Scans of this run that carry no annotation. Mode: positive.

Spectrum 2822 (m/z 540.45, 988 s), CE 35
strong (>30%): 327.22 522.99

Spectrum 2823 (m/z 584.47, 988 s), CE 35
strong (>30%): 371.22
medium (5-30%): 567.06

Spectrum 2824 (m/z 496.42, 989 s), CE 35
strong (>30%): 283.21 479.02

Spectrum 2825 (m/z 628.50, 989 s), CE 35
strong (>30%): 415.17
medium (5-30%): 611.05

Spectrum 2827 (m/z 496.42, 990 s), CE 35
strong (>30%): 283.15 479.03

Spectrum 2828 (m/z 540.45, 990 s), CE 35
strong (>30%): 327.19 523.02

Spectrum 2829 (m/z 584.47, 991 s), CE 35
strong (>30%): 371.23
medium (5-30%): 567.16

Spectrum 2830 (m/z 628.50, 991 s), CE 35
strong (>30%): 415.17
medium (5-30%): 610.97

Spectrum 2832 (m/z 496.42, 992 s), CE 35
strong (>30%): 283.20 479.00

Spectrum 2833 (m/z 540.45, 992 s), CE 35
strong (>30%): 327.18 523.12
weak (<5%): 522.49

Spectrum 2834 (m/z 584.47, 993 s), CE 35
strong (>30%): 371.17
medium (5-30%): 567.08

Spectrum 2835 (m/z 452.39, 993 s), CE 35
strong (>30%): 239.12 435.02

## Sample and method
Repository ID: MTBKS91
